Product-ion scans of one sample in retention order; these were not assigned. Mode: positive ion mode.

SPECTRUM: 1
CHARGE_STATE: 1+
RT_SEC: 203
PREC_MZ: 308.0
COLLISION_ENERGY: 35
175.2 : 0.10
180.0 : 0.04
202.0 : 0.27
208.1 : 0.09
209.1 : 0.06
216.2 : 0.03
238.0 : 0.03
244.1 : 0.77
245.2 : 0.09
265.9 : 0.50
280.1 : 1.00

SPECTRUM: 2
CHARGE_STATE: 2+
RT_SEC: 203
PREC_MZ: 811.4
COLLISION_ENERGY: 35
665.8 : 0.07
666.6 : 0.07
680.1 : 0.56
681.1 : 0.08
722.7 : 0.12
736.6 : 1.00
737.4 : 0.16
787.9 : 0.09
788.5 : 0.13
793.2 : 0.07
1065.5 : 0.06
1164.5 : 0.16
1165.5 : 0.12
1221.6 : 0.06

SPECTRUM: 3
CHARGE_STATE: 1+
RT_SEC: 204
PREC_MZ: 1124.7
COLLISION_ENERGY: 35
863.5 : 0.02
994.6 : 0.06
995.6 : 0.07
1037.7 : 0.04
1038.6 : 0.04
1065.7 : 1.00
1066.6 : 0.90
1095.6 : 0.04
1096.7 : 0.04
1105.7 : 0.22
1106.7 : 0.22

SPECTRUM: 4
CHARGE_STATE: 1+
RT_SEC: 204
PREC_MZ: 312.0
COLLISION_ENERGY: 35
177.0 : 0.05
204.0 : 0.22
206.0 : 0.12
209.1 : 0.03
210.0 : 0.06
211.1 : 0.06
241.9 : 0.04
246.1 : 0.57
247.1 : 0.12
248.0 : 0.30
249.1 : 0.04
270.0 : 0.63
283.2 : 0.08
284.0 : 1.00

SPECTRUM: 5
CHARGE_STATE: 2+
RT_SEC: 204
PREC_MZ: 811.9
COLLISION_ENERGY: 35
666.4 : 0.11
679.9 : 0.09
680.6 : 0.50
722.9 : 0.10
736.5 : 0.22
737.2 : 1.00
788.4 : 0.13
789.0 : 0.10
793.8 : 0.08
1066.5 : 0.06
1164.6 : 0.07
1165.6 : 0.17
1166.6 : 0.06
1222.7 : 0.07

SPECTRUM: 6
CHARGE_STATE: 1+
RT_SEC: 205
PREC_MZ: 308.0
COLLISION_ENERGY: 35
175.1 : 0.08
180.1 : 0.04
202.0 : 0.27
208.2 : 0.08
209.2 : 0.08
223.0 : 0.02
238.1 : 0.03
244.1 : 0.84
245.1 : 0.12
265.9 : 0.52
280.0 : 1.00

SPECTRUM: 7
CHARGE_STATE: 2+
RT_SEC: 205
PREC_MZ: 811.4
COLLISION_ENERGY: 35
666.1 : 0.18
679.8 : 0.31
680.5 : 0.44
722.4 : 0.08
723.0 : 0.15
736.3 : 0.66
737.0 : 1.00
788.1 : 0.25
793.1 : 0.08
794.0 : 0.09
1065.5 : 0.09
1164.5 : 0.22
1165.6 : 0.17
1221.6 : 0.09

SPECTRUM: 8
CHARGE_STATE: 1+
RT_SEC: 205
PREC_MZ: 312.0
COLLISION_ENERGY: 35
177.0 : 0.06
179.2 : 0.04
204.1 : 0.17
206.0 : 0.10
209.1 : 0.04
210.1 : 0.05
211.2 : 0.06
246.0 : 0.62
247.1 : 0.16
248.0 : 0.30
249.1 : 0.04
269.9 : 0.60
283.1 : 0.16
284.0 : 1.00

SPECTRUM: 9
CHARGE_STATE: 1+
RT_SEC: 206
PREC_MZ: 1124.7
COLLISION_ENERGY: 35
863.5 : 0.02
994.6 : 0.07
995.7 : 0.07
1037.7 : 0.04
1038.7 : 0.03
1065.6 : 1.00
1066.6 : 0.96
1095.6 : 0.03
1096.6 : 0.04
1105.7 : 0.21
1106.6 : 0.26

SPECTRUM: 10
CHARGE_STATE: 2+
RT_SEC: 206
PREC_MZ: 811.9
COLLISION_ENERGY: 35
666.6 : 0.18
680.2 : 0.41
681.0 : 0.28
722.9 : 0.11
736.8 : 1.00
737.4 : 0.50
738.0 : 0.15
788.6 : 0.22
793.7 : 0.07
802.2 : 0.09
1164.5 : 0.08
1165.5 : 0.16
1166.6 : 0.09
1222.6 : 0.07

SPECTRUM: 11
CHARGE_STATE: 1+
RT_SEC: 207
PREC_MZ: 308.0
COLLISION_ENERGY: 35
175.2 : 0.07
180.1 : 0.03
202.0 : 0.27
208.1 : 0.06
209.1 : 0.09
222.9 : 0.02
238.1 : 0.02
244.0 : 0.86
245.1 : 0.13
265.9 : 0.50
280.0 : 1.00

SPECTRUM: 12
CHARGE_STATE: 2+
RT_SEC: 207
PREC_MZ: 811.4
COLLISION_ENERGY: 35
666.1 : 0.11
680.1 : 0.44
681.0 : 0.11
723.0 : 0.09
736.6 : 1.00
737.4 : 0.17
787.8 : 0.11
788.5 : 0.12
793.6 : 0.07
801.8 : 0.05
1065.5 : 0.07
1164.6 : 0.13
1165.5 : 0.13
1221.6 : 0.06

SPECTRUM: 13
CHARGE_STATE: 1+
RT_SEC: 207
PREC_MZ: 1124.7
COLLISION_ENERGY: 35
863.5 : 0.03
994.6 : 0.09
995.6 : 0.06
1037.7 : 0.03
1038.6 : 0.04
1065.7 : 1.00
1066.6 : 0.91
1095.6 : 0.03
1096.6 : 0.04
1105.7 : 0.23
1106.6 : 0.21

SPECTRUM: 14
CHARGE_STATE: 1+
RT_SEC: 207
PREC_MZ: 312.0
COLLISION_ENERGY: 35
177.1 : 0.06
204.0 : 0.21
206.1 : 0.10
209.1 : 0.04
210.1 : 0.06
211.1 : 0.07
245.4 : 0.09
246.1 : 0.59
247.2 : 0.20
248.1 : 0.29
269.2 : 0.09
270.1 : 0.49
283.0 : 0.17
284.0 : 1.00

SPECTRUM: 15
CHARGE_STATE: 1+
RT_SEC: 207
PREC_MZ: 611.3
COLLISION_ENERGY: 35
195.1 : 0.13
236.2 : 0.07
366.3 : 0.10
369.3 : 0.07
397.3 : 0.39
398.3 : 0.87
399.3 : 0.17
436.3 : 0.07
437.2 : 0.13
448.2 : 0.40
449.2 : 1.00
450.3 : 0.20
578.3 : 0.24
579.4 : 0.07

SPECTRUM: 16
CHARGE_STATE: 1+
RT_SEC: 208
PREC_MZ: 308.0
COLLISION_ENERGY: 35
175.1 : 0.08
180.1 : 0.03
202.1 : 0.29
208.1 : 0.07
209.2 : 0.10
223.0 : 0.03
238.0 : 0.03
244.0 : 0.93
245.1 : 0.12
265.9 : 0.56
280.0 : 1.00

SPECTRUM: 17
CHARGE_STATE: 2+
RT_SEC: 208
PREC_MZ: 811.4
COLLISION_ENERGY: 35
665.9 : 0.05
666.5 : 0.09
680.1 : 0.47
722.3 : 0.05
723.1 : 0.09
736.6 : 1.00
737.4 : 0.16
787.8 : 0.07
788.5 : 0.12
793.7 : 0.07
1065.6 : 0.08
1164.6 : 0.16
1165.6 : 0.10
1221.5 : 0.06

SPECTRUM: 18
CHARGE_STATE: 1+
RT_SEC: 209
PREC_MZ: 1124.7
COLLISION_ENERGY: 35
864.6 : 0.02
994.6 : 0.07
995.6 : 0.07
1037.7 : 0.04
1038.7 : 0.03
1062.8 : 0.02
1065.7 : 1.00
1066.6 : 0.99
1095.6 : 0.04
1096.7 : 0.03
1105.7 : 0.23
1106.7 : 0.26

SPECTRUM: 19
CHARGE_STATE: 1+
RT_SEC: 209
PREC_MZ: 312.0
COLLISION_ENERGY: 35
177.1 : 0.06
182.0 : 0.03
204.0 : 0.19
206.1 : 0.12
209.1 : 0.04
210.2 : 0.07
211.1 : 0.07
246.0 : 0.56
247.2 : 0.14
248.1 : 0.30
249.1 : 0.05
270.0 : 0.63
282.9 : 0.11
284.1 : 1.00

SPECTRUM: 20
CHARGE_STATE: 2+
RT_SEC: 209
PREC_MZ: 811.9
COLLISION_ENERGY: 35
666.3 : 0.14
667.1 : 0.05
680.3 : 0.52
681.1 : 0.20
723.2 : 0.14
736.8 : 1.00
737.5 : 0.49
788.6 : 0.24
793.7 : 0.10
1066.5 : 0.08
1164.7 : 0.09
1165.6 : 0.19
1166.5 : 0.09
1222.6 : 0.08

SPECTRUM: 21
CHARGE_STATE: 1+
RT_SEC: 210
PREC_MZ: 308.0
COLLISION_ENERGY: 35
175.0 : 0.08
180.2 : 0.02
202.1 : 0.27
208.1 : 0.06
209.1 : 0.08
223.1 : 0.02
237.9 : 0.03
244.1 : 0.85
245.2 : 0.14
265.9 : 0.54
280.0 : 1.00

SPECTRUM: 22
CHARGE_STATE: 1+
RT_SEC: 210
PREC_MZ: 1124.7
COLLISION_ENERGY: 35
994.7 : 0.04
995.6 : 0.07
1037.7 : 0.03
1038.8 : 0.03
1065.7 : 0.61
1066.6 : 1.00
1095.6 : 0.02
1096.6 : 0.04
1105.7 : 0.15
1106.7 : 0.26

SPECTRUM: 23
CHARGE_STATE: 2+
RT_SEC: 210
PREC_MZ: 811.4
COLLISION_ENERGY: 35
666.0 : 0.13
680.1 : 0.49
681.1 : 0.07
722.6 : 0.13
728.0 : 0.06
736.6 : 1.00
737.5 : 0.14
787.9 : 0.10
788.6 : 0.14
793.6 : 0.07
801.8 : 0.06
1164.6 : 0.13
1165.6 : 0.10
1221.6 : 0.06

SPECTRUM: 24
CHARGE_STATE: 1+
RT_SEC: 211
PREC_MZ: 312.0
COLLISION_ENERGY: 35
177.1 : 0.05
203.9 : 0.22
206.1 : 0.11
210.1 : 0.07
211.1 : 0.06
245.3 : 0.06
246.1 : 0.58
247.1 : 0.18
248.1 : 0.29
249.1 : 0.05
269.1 : 0.06
270.0 : 0.54
283.2 : 0.19
284.0 : 1.00

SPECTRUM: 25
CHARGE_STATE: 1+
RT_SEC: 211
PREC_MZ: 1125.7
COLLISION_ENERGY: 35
995.6 : 0.06
996.5 : 0.06
1038.7 : 0.03
1039.7 : 0.04
1065.9 : 0.09
1066.7 : 0.67
1067.7 : 1.00
1096.6 : 0.03
1097.6 : 0.05
1106.6 : 0.15
1107.7 : 0.26

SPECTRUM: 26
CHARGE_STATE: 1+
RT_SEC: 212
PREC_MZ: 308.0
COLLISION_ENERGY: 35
175.1 : 0.09
180.1 : 0.03
202.0 : 0.25
208.1 : 0.08
209.1 : 0.07
238.1 : 0.03
244.1 : 0.88
245.1 : 0.12
265.9 : 0.48
280.0 : 1.00

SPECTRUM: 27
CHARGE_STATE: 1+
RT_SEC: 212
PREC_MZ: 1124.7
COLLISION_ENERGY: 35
863.6 : 0.02
994.6 : 0.07
995.6 : 0.07
1037.7 : 0.03
1038.7 : 0.04
1062.8 : 0.02
1065.6 : 0.84
1066.6 : 1.00
1095.7 : 0.03
1096.7 : 0.03
1105.7 : 0.19
1106.7 : 0.23

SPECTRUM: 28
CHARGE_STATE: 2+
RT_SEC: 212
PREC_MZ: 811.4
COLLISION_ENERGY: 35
665.9 : 0.07
666.5 : 0.08
680.1 : 0.46
681.0 : 0.08
722.4 : 0.06
723.0 : 0.09
736.6 : 1.00
737.5 : 0.17
788.2 : 0.19
793.4 : 0.10
1065.5 : 0.08
1164.5 : 0.16
1165.6 : 0.10
1221.5 : 0.07

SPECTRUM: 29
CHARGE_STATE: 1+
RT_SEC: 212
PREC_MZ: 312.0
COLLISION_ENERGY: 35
177.1 : 0.06
203.9 : 0.20
206.0 : 0.09
210.1 : 0.06
211.1 : 0.07
245.2 : 0.04
246.1 : 0.65
247.1 : 0.15
248.1 : 0.30
249.1 : 0.04
269.2 : 0.05
270.0 : 0.52
283.1 : 0.15
284.0 : 1.00

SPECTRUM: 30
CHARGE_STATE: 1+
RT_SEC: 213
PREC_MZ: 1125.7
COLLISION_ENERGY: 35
995.6 : 0.08
996.7 : 0.04
1038.8 : 0.03
1039.8 : 0.02
1066.0 : 0.15
1066.7 : 1.00
1067.7 : 0.61
1096.7 : 0.04
1097.7 : 0.02
1106.6 : 0.28
1107.6 : 0.17

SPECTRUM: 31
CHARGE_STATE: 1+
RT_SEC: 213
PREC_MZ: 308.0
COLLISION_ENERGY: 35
175.1 : 0.08
180.1 : 0.03
202.0 : 0.27
208.1 : 0.07
209.0 : 0.09
223.0 : 0.03
238.1 : 0.03
244.0 : 0.86
245.1 : 0.12
265.9 : 0.49
280.0 : 1.00

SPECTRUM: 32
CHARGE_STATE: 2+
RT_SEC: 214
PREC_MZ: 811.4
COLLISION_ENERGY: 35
665.9 : 0.07
680.2 : 0.49
681.0 : 0.09
723.1 : 0.09
736.7 : 1.00
737.5 : 0.14
788.2 : 0.17
793.3 : 0.05
794.1 : 0.05
1065.5 : 0.07
1066.5 : 0.06
1164.5 : 0.13
1165.6 : 0.13
1221.6 : 0.06

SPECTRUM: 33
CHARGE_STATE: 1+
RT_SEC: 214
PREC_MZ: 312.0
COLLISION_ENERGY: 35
177.1 : 0.08
204.0 : 0.24
206.1 : 0.11
210.1 : 0.08
211.1 : 0.08
245.3 : 0.10
246.1 : 0.67
247.1 : 0.24
248.1 : 0.35
249.1 : 0.05
269.1 : 0.10
270.0 : 0.47
283.2 : 0.34
284.0 : 1.00

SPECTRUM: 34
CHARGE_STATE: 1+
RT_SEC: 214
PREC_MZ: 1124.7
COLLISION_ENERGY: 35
863.4 : 0.02
994.6 : 0.04
995.6 : 0.07
1037.7 : 0.02
1038.7 : 0.03
1065.7 : 0.63
1066.6 : 1.00
1096.7 : 0.03
1105.7 : 0.14
1106.6 : 0.22

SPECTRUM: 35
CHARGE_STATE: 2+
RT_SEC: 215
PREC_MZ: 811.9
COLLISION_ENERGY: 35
666.4 : 0.22
680.3 : 0.55
681.0 : 0.31
723.0 : 0.15
736.8 : 1.00
737.5 : 0.64
788.6 : 0.22
793.7 : 0.09
802.2 : 0.10
1066.5 : 0.08
1164.5 : 0.09
1165.5 : 0.18
1166.6 : 0.10
1222.6 : 0.07

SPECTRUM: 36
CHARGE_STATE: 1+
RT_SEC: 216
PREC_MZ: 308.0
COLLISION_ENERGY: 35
175.0 : 0.07
180.2 : 0.03
202.1 : 0.33
208.1 : 0.07
209.1 : 0.08
216.1 : 0.02
223.0 : 0.02
237.9 : 0.03
244.0 : 0.96
245.0 : 0.13
265.9 : 0.56
280.0 : 1.00

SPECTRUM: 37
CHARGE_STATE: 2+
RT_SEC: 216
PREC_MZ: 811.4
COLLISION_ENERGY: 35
666.4 : 0.18
679.7 : 0.12
680.5 : 0.49
723.0 : 0.14
728.6 : 0.06
736.8 : 1.00
737.5 : 0.43
788.5 : 0.23
802.2 : 0.08
1065.7 : 0.08
1066.6 : 0.07
1164.5 : 0.09
1165.6 : 0.25
1166.6 : 0.06

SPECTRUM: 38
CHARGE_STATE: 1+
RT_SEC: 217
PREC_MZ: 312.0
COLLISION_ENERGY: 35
177.1 : 0.07
204.1 : 0.17
206.0 : 0.10
209.1 : 0.05
210.1 : 0.06
211.2 : 0.05
242.0 : 0.03
246.0 : 0.62
247.1 : 0.12
248.1 : 0.31
269.2 : 0.05
269.9 : 0.56
282.9 : 0.08
284.0 : 1.00

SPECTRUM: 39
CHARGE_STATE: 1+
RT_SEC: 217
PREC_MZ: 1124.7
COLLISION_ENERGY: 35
994.6 : 0.05
995.7 : 0.06
1037.6 : 0.02
1038.6 : 0.04
1065.7 : 0.76
1066.7 : 1.00
1067.7 : 0.02
1095.6 : 0.03
1096.6 : 0.04
1105.7 : 0.20
1106.6 : 0.24

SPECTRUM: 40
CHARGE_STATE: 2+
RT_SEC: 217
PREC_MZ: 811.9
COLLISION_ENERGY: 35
666.3 : 0.09
680.4 : 0.49
681.5 : 0.04
722.8 : 0.09
728.1 : 0.05
737.0 : 1.00
737.9 : 0.07
788.6 : 0.17
793.7 : 0.06
1066.5 : 0.05
1164.6 : 0.07
1165.6 : 0.13
1166.6 : 0.04
1222.5 : 0.05

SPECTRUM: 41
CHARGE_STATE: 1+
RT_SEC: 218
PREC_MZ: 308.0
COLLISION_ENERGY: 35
175.0 : 0.08
180.2 : 0.04
202.0 : 0.30
208.2 : 0.07
209.2 : 0.09
216.0 : 0.02
223.0 : 0.02
238.0 : 0.03
244.0 : 0.89
245.0 : 0.10
265.9 : 0.52
280.0 : 1.00

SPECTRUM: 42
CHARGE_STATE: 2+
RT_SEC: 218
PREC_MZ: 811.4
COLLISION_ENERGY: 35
666.3 : 0.12
679.8 : 0.23
680.5 : 0.35
722.7 : 0.12
736.6 : 1.00
737.6 : 0.20
788.2 : 0.19
789.1 : 0.06
801.7 : 0.05
1065.5 : 0.05
1066.5 : 0.05
1164.6 : 0.15
1165.6 : 0.12
1221.6 : 0.05

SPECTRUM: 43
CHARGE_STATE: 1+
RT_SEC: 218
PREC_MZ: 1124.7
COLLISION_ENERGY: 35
994.6 : 0.07
995.7 : 0.08
1037.7 : 0.04
1038.6 : 0.04
1065.7 : 0.95
1066.6 : 1.00
1095.7 : 0.04
1096.6 : 0.04
1105.7 : 0.21
1106.6 : 0.24

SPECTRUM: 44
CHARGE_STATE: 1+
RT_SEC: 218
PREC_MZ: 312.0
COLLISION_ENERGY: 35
177.1 : 0.05
204.0 : 0.18
206.1 : 0.10
209.1 : 0.03
210.1 : 0.05
211.2 : 0.05
242.0 : 0.03
246.0 : 0.59
247.1 : 0.16
248.1 : 0.31
249.2 : 0.05
269.9 : 0.54
283.0 : 0.13
284.0 : 1.00

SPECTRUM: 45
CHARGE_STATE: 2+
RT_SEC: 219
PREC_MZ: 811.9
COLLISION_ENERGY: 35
666.3 : 0.12
680.3 : 0.61
681.1 : 0.18
723.1 : 0.19
728.2 : 0.08
736.8 : 1.00
737.5 : 0.52
788.6 : 0.27
793.6 : 0.12
794.6 : 0.07
802.2 : 0.11
1164.7 : 0.12
1165.6 : 0.19
1166.7 : 0.10

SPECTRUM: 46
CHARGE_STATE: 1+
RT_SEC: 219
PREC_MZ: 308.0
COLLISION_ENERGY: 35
175.0 : 0.09
180.1 : 0.02
202.1 : 0.27
208.2 : 0.08
209.2 : 0.10
216.1 : 0.03
238.0 : 0.03
244.1 : 0.84
245.0 : 0.12
266.0 : 0.54
280.0 : 1.00

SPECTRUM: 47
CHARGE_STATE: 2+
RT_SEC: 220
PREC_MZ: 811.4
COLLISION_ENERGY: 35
666.1 : 0.11
680.1 : 0.52
681.0 : 0.10
722.8 : 0.11
728.0 : 0.04
736.6 : 1.00
737.5 : 0.22
788.2 : 0.15
794.0 : 0.05
1065.5 : 0.06
1164.6 : 0.13
1165.6 : 0.12
1221.7 : 0.06
1222.6 : 0.05

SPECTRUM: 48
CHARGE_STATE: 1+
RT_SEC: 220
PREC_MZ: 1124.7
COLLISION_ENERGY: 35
863.7 : 0.02
898.7 : 0.02
994.6 : 0.06
995.6 : 0.06
1037.7 : 0.03
1038.6 : 0.03
1065.7 : 1.00
1066.6 : 0.79
1095.7 : 0.03
1096.8 : 0.04
1105.7 : 0.22
1106.7 : 0.21

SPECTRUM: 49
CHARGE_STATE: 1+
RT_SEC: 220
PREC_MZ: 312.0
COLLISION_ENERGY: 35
177.0 : 0.05
179.1 : 0.04
204.0 : 0.22
206.0 : 0.11
210.1 : 0.06
211.1 : 0.07
245.4 : 0.07
246.1 : 0.58
247.1 : 0.17
248.1 : 0.28
249.1 : 0.04
269.9 : 0.54
283.1 : 0.16
284.0 : 1.00

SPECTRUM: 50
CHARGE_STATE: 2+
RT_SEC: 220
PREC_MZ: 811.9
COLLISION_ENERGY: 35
666.2 : 0.12
680.4 : 0.53
722.8 : 0.12
728.2 : 0.07
736.8 : 1.00
737.5 : 0.44
788.6 : 0.21
793.8 : 0.08
802.2 : 0.09
1066.4 : 0.07
1164.5 : 0.07
1165.6 : 0.17
1166.6 : 0.07
1222.6 : 0.07

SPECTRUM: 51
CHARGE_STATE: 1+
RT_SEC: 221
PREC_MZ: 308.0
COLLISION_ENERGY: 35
175.1 : 0.08
180.1 : 0.04
202.0 : 0.29
208.1 : 0.08
209.2 : 0.08
238.1 : 0.03
244.0 : 1.00
245.2 : 0.13
266.0 : 0.62
280.0 : 1.00

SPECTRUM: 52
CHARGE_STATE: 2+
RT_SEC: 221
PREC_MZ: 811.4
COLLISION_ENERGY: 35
666.3 : 0.10
680.3 : 0.47
681.2 : 0.17
723.0 : 0.15
736.8 : 1.00
737.4 : 0.25
788.5 : 0.21
793.5 : 0.07
794.3 : 0.07
802.1 : 0.05
1066.5 : 0.08
1164.5 : 0.09
1165.6 : 0.19
1222.7 : 0.07

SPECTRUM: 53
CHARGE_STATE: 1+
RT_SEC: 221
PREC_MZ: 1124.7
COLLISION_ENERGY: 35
863.5 : 0.02
864.5 : 0.02
898.6 : 0.02
994.6 : 0.07
995.6 : 0.08
1037.7 : 0.03
1038.7 : 0.04
1065.7 : 0.95
1066.6 : 1.00
1095.6 : 0.04
1096.7 : 0.04
1105.7 : 0.21
1106.6 : 0.25

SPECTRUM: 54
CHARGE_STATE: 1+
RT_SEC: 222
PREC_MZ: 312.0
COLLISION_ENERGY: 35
176.9 : 0.07
204.0 : 0.22
206.0 : 0.11
210.1 : 0.06
211.2 : 0.08
245.2 : 0.06
246.1 : 0.59
247.1 : 0.21
248.1 : 0.31
249.1 : 0.05
269.1 : 0.07
270.0 : 0.50
283.0 : 0.15
284.1 : 1.00

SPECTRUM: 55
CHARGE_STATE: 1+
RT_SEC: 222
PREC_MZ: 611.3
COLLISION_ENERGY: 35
195.1 : 0.14
366.2 : 0.12
368.4 : 0.05
369.2 : 0.07
397.3 : 0.39
398.3 : 0.78
399.3 : 0.19
436.2 : 0.06
437.2 : 0.15
448.2 : 0.41
449.2 : 1.00
450.3 : 0.19
578.4 : 0.26
579.3 : 0.07

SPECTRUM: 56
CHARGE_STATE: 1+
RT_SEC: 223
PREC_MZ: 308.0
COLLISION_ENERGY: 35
175.1 : 0.09
180.0 : 0.03
202.0 : 0.28
208.1 : 0.08
209.1 : 0.10
216.1 : 0.03
223.1 : 0.03
238.0 : 0.03
244.1 : 0.98
245.1 : 0.14
266.0 : 0.56
280.0 : 1.00

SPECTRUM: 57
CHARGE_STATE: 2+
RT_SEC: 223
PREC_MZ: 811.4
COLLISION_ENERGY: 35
666.5 : 0.10
680.2 : 0.63
681.0 : 0.12
722.7 : 0.09
727.9 : 0.06
736.7 : 1.00
737.5 : 0.36
788.2 : 0.15
789.1 : 0.09
793.7 : 0.13
1065.4 : 0.05
1164.6 : 0.12
1165.6 : 0.18
1222.5 : 0.06

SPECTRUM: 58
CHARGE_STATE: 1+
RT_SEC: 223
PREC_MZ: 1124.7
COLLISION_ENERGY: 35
994.7 : 0.06
995.7 : 0.07
1037.6 : 0.03
1038.7 : 0.03
1062.8 : 0.02
1065.7 : 0.68
1066.6 : 1.00
1095.6 : 0.02
1096.7 : 0.04
1105.6 : 0.12
1106.6 : 0.26

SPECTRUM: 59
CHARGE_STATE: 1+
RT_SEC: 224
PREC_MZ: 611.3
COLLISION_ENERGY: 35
195.1 : 0.12
366.2 : 0.10
368.2 : 0.07
369.2 : 0.09
397.2 : 0.37
398.2 : 0.88
399.2 : 0.16
436.2 : 0.07
437.2 : 0.13
448.3 : 0.41
449.2 : 1.00
450.2 : 0.20
578.3 : 0.28
579.3 : 0.08

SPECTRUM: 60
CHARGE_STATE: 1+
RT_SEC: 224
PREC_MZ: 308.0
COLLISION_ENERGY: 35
175.1 : 0.08
180.1 : 0.03
202.0 : 0.29
208.1 : 0.07
209.1 : 0.09
216.2 : 0.02
222.9 : 0.02
238.0 : 0.03
244.1 : 0.90
245.1 : 0.11
266.0 : 0.50
280.0 : 1.00

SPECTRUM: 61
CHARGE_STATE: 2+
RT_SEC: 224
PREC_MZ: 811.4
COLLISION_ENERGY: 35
666.6 : 0.11
680.2 : 0.42
680.9 : 0.10
722.7 : 0.12
736.7 : 1.00
737.5 : 0.25
788.4 : 0.22
794.0 : 0.06
801.8 : 0.06
1066.5 : 0.05
1164.5 : 0.12
1165.5 : 0.13
1221.6 : 0.05
1222.6 : 0.06

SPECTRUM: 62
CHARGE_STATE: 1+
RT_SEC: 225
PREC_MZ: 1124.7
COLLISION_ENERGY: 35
864.4 : 0.02
994.6 : 0.06
995.7 : 0.07
1037.7 : 0.03
1038.7 : 0.04
1062.8 : 0.02
1065.7 : 0.74
1066.7 : 1.00
1095.6 : 0.03
1096.7 : 0.04
1105.6 : 0.16
1106.6 : 0.27

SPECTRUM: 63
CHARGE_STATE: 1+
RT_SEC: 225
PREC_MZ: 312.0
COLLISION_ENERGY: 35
177.0 : 0.09
204.0 : 0.24
206.1 : 0.13
209.1 : 0.05
210.2 : 0.04
211.1 : 0.07
242.0 : 0.04
246.0 : 0.75
247.2 : 0.15
248.1 : 0.38
249.2 : 0.08
269.9 : 0.74
283.5 : 0.23
284.1 : 1.00

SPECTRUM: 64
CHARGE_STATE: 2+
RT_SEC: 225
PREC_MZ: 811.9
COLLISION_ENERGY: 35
666.2 : 0.07
667.1 : 0.06
680.3 : 0.33
681.0 : 0.22
723.4 : 0.07
737.0 : 1.00
738.0 : 0.18
788.8 : 0.17
802.3 : 0.07
1066.5 : 0.07
1164.6 : 0.06
1165.6 : 0.13
1166.7 : 0.09
1222.6 : 0.06

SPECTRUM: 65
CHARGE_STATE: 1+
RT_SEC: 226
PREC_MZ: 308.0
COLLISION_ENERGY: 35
174.9 : 0.09
180.1 : 0.04
202.0 : 0.30
208.1 : 0.07
209.1 : 0.10
223.1 : 0.03
238.1 : 0.03
244.0 : 0.93
245.1 : 0.12
265.9 : 0.57
280.0 : 1.00

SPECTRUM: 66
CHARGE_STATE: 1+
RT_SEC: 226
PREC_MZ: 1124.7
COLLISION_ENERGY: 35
863.5 : 0.02
994.6 : 0.06
995.6 : 0.08
1037.7 : 0.03
1038.7 : 0.04
1065.7 : 1.00
1066.6 : 0.99
1095.6 : 0.04
1096.6 : 0.03
1105.7 : 0.23
1106.7 : 0.25

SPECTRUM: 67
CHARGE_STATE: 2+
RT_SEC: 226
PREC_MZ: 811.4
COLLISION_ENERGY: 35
666.1 : 0.20
680.1 : 0.68
681.0 : 0.15
722.6 : 0.22
736.3 : 0.87
737.0 : 1.00
788.1 : 0.29
793.7 : 0.15
801.7 : 0.11
1065.5 : 0.11
1066.5 : 0.09
1164.6 : 0.26
1165.6 : 0.15
1222.7 : 0.08

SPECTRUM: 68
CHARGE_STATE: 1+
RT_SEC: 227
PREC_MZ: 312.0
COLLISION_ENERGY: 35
177.0 : 0.06
204.0 : 0.18
206.0 : 0.10
210.1 : 0.07
211.1 : 0.06
245.2 : 0.04
246.1 : 0.57
247.1 : 0.16
248.1 : 0.28
249.1 : 0.05
269.1 : 0.06
270.0 : 0.53
283.2 : 0.16
284.0 : 1.00

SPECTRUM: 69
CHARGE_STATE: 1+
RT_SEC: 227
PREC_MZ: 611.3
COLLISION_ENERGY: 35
195.1 : 0.13
196.1 : 0.06
366.2 : 0.11
369.3 : 0.12
397.2 : 0.35
398.3 : 0.86
399.2 : 0.24
436.2 : 0.08
437.2 : 0.14
448.2 : 0.42
449.2 : 1.00
450.3 : 0.31
578.2 : 0.26
579.3 : 0.13

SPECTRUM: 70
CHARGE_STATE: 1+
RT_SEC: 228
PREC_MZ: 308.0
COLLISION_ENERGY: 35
175.1 : 0.09
202.1 : 0.27
208.2 : 0.06
209.2 : 0.08
222.9 : 0.02
238.1 : 0.02
244.1 : 0.85
245.2 : 0.14
266.0 : 0.51
280.1 : 1.00

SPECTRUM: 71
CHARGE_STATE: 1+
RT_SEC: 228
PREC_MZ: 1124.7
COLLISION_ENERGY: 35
994.6 : 0.05
995.7 : 0.08
1037.6 : 0.03
1038.6 : 0.04
1062.8 : 0.03
1065.6 : 0.64
1066.6 : 1.00
1067.4 : 0.03
1096.6 : 0.05
1105.7 : 0.14
1106.7 : 0.27

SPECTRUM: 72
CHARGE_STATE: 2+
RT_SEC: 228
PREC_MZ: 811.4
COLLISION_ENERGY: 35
666.2 : 0.14
679.8 : 0.21
680.5 : 0.49
722.7 : 0.15
736.3 : 0.46
737.0 : 1.00
788.2 : 0.24
793.2 : 0.07
793.9 : 0.08
1065.5 : 0.09
1066.5 : 0.08
1164.7 : 0.17
1165.6 : 0.14
1222.6 : 0.07

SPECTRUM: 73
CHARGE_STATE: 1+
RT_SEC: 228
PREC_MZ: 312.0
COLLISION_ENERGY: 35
177.0 : 0.07
179.0 : 0.03
203.4 : 0.04
204.1 : 0.16
206.1 : 0.09
210.1 : 0.07
211.1 : 0.06
241.9 : 0.04
246.0 : 0.58
247.0 : 0.15
248.0 : 0.29
270.0 : 0.53
283.0 : 0.08
284.0 : 1.00

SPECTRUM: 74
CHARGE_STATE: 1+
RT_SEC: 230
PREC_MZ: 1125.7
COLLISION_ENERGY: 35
995.6 : 0.05
996.7 : 0.08
1038.5 : 0.02
1039.7 : 0.05
1063.6 : 0.02
1066.5 : 0.59
1067.6 : 1.00
1096.6 : 0.03
1097.7 : 0.05
1106.6 : 0.12
1107.6 : 0.28

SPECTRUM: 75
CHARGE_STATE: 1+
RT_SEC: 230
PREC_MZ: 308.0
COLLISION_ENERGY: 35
175.0 : 0.09
180.2 : 0.03
202.0 : 0.28
208.1 : 0.06
209.1 : 0.07
223.0 : 0.03
238.0 : 0.03
244.1 : 0.87
245.1 : 0.13
266.0 : 0.49
280.0 : 1.00

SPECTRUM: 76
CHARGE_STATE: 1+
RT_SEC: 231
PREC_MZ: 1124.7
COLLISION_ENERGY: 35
863.5 : 0.02
898.5 : 0.02
994.6 : 0.07
995.6 : 0.07
1037.7 : 0.03
1038.7 : 0.04
1065.7 : 0.96
1066.6 : 1.00
1095.6 : 0.03
1096.6 : 0.04
1105.7 : 0.21
1106.7 : 0.25

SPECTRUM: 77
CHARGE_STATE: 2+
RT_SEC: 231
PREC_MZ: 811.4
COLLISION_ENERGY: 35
666.1 : 0.18
679.8 : 0.34
680.6 : 0.56
722.7 : 0.17
736.3 : 0.70
737.0 : 1.00
788.2 : 0.25
789.0 : 0.08
793.7 : 0.11
1065.5 : 0.09
1164.6 : 0.21
1165.6 : 0.19
1221.5 : 0.08
1222.6 : 0.08

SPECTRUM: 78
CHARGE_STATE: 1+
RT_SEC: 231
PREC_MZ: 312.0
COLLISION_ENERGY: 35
177.0 : 0.06
204.0 : 0.20
206.0 : 0.10
209.2 : 0.04
210.1 : 0.08
211.1 : 0.07
227.1 : 0.03
246.1 : 0.61
247.1 : 0.14
248.0 : 0.29
249.1 : 0.04
269.9 : 0.61
283.1 : 0.10
284.0 : 1.00

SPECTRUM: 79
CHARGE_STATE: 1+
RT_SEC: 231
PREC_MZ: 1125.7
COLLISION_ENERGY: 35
995.6 : 0.06
996.7 : 0.03
1038.8 : 0.03
1039.7 : 0.02
1066.6 : 1.00
1067.7 : 0.48
1096.6 : 0.04
1106.6 : 0.23
1107.7 : 0.13

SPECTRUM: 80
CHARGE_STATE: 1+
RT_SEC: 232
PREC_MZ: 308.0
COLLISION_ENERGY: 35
175.1 : 0.07
180.1 : 0.04
202.0 : 0.26
208.1 : 0.08
209.1 : 0.10
216.0 : 0.03
223.0 : 0.02
238.0 : 0.03
244.1 : 0.80
245.1 : 0.15
266.0 : 0.50
280.1 : 1.00

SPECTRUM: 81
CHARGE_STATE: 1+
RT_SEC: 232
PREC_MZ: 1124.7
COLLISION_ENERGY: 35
863.5 : 0.03
898.5 : 0.03
994.7 : 0.06
995.7 : 0.06
1037.6 : 0.03
1038.6 : 0.05
1065.6 : 0.88
1066.6 : 1.00
1095.7 : 0.03
1096.7 : 0.03
1105.7 : 0.19
1106.6 : 0.26

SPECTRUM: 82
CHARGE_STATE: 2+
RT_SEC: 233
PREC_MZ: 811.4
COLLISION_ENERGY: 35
666.1 : 0.17
679.8 : 0.41
680.5 : 0.49
722.7 : 0.18
736.3 : 0.78
737.0 : 1.00
788.1 : 0.26
789.0 : 0.08
793.3 : 0.10
1065.6 : 0.12
1066.5 : 0.07
1164.6 : 0.22
1165.5 : 0.15
1221.6 : 0.09

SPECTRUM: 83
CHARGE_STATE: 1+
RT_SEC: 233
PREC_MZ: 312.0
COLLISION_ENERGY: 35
177.1 : 0.06
204.0 : 0.21
206.1 : 0.10
210.1 : 0.06
211.2 : 0.07
245.1 : 0.04
246.1 : 0.60
247.1 : 0.17
248.0 : 0.34
249.1 : 0.04
269.1 : 0.06
270.0 : 0.52
283.2 : 0.20
284.1 : 1.00

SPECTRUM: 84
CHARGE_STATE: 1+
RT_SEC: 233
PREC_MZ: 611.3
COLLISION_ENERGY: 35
195.1 : 0.13
196.1 : 0.06
366.3 : 0.13
369.3 : 0.09
397.2 : 0.40
398.3 : 0.87
399.3 : 0.14
436.3 : 0.08
437.2 : 0.12
448.2 : 0.43
449.2 : 1.00
450.3 : 0.18
578.3 : 0.26
579.2 : 0.07

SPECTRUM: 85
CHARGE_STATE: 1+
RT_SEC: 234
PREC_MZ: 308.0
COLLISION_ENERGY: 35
175.0 : 0.09
180.2 : 0.03
202.0 : 0.26
208.2 : 0.06
209.2 : 0.08
216.1 : 0.03
238.1 : 0.03
244.1 : 0.88
245.1 : 0.12
265.9 : 0.53
280.0 : 1.00

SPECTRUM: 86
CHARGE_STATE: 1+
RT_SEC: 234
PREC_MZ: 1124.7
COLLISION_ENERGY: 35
863.6 : 0.02
994.6 : 0.08
995.6 : 0.07
1037.7 : 0.03
1038.8 : 0.03
1065.6 : 1.00
1066.7 : 0.84
1095.6 : 0.04
1096.7 : 0.03
1105.7 : 0.22
1106.6 : 0.22

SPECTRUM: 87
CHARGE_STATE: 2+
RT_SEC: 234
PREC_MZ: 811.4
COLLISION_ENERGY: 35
665.8 : 0.06
666.5 : 0.10
680.1 : 0.44
681.0 : 0.09
723.1 : 0.10
736.7 : 1.00
737.5 : 0.13
787.8 : 0.06
788.6 : 0.14
793.2 : 0.08
801.8 : 0.06
1065.4 : 0.06
1164.5 : 0.15
1165.6 : 0.11

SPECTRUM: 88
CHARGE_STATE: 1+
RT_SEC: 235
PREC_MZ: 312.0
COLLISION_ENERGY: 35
176.9 : 0.05
204.0 : 0.17
206.0 : 0.09
209.1 : 0.03
210.1 : 0.05
211.2 : 0.06
246.1 : 0.52
247.1 : 0.14
248.1 : 0.27
249.2 : 0.05
269.2 : 0.04
270.0 : 0.49
283.2 : 0.13
284.0 : 1.00

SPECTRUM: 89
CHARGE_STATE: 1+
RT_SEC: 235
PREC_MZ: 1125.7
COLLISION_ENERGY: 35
899.6 : 0.02
995.7 : 0.07
996.7 : 0.05
1038.6 : 0.04
1039.6 : 0.03
1066.1 : 0.17
1066.7 : 1.00
1067.6 : 0.63
1096.7 : 0.04
1097.8 : 0.02
1106.7 : 0.26
1107.7 : 0.18

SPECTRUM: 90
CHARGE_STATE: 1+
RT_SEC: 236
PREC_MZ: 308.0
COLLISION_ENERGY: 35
175.1 : 0.05
202.1 : 0.26
208.1 : 0.07
209.1 : 0.07
216.2 : 0.02
238.0 : 0.02
244.0 : 0.71
245.2 : 0.11
266.0 : 0.44
280.1 : 1.00

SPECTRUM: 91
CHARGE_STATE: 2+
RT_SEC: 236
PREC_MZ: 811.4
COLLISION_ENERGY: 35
666.0 : 0.06
666.6 : 0.09
680.4 : 0.62
723.1 : 0.12
728.1 : 0.06
736.7 : 1.00
737.4 : 0.24
788.6 : 0.19
794.3 : 0.06
1066.5 : 0.08
1164.6 : 0.10
1165.6 : 0.19
1221.7 : 0.06
1222.6 : 0.06

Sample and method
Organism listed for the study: Brassica oleracea var. capitata
MS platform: LTQ-FT (Thermo Fisher Scientific)
Sample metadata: cultivar: YR Seisyun; organism: Brassica oleracea var. capitata; tissue: leaf
Study: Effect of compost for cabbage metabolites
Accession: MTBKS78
